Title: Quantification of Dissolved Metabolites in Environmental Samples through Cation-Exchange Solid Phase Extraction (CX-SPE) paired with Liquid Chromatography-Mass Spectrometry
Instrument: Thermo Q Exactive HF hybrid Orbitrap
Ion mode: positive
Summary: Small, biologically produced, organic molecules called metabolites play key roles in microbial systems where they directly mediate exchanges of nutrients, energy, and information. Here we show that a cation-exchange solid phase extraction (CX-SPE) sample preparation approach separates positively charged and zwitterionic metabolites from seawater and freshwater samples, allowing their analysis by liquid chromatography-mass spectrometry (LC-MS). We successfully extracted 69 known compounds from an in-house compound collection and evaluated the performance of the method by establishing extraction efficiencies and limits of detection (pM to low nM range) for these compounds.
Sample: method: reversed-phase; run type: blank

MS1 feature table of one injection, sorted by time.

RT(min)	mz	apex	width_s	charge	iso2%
0.91	280.990	3.2e5	2	-	-
0.91	362.015	2.7e5	2	-	-
0.91	638.089	2.7e5	1	-	-
0.91	539.532	2.7e5	1	-	-
0.91	621.063	2.6e5	1	-	-
0.91	203.014	2.6e5	1	-	-
0.91	159.011	2.5e5	2	-	-
0.91	223.012	2.5e5	2	-	-
0.91	104.071	2.4e5	4	-	-
0.91	651.027	2.3e5	1	-	-
0.91	109.076	2.2e5	3	-	-
0.91	345.006	2.2e5	2	-	-
0.91	446.990	2.2e5	2	-	-
0.91	659.010	1.9e5	2	-	-
0.91	112.076	1.9e5	4	-	-
0.91	657.564	1.8e5	1	-	-
0.91	385.038	1.5e5	2	-	-
0.91	168.066	1.4e5	4	-	-
0.91	341.960	1.3e5	2	-	-
0.91	228.105	1.2e5	45	-	-
0.91	175.050	1.2e5	2	-	-
0.91	258.043	1.2e5	2	-	-
0.91	108.045	1.1e5	4	-	-
0.91	181.061	9.8e4	3	-	-
0.91	200.128	8.9e4	5	-	-
0.91	184.060	7.6e4	3	-	-
0.91	326.010	7.3e4	2	-	-
0.92	640.036	4.1e5	1	-	-
0.92	216.096	4.1e5	76	-	-
0.92	368.022	3.5e5	2	-	-
0.92	548.045	3.4e5	1	-	-
0.92	648.549	3.4e5	2	-	-
0.92	103.036	3.3e5	2	-	-
0.92	439.027	3.3e5	1	-	-
0.92	326.996	3.3e5	3	-	-
0.92	98.012	3.0e5	2	-	-
0.92	165.066	2.9e5	2	-	-
0.92	99.031	2.7e5	2	-	-
0.92	101.060	2.5e5	2	-	-
0.92	437.080	2.3e5	1	-	-
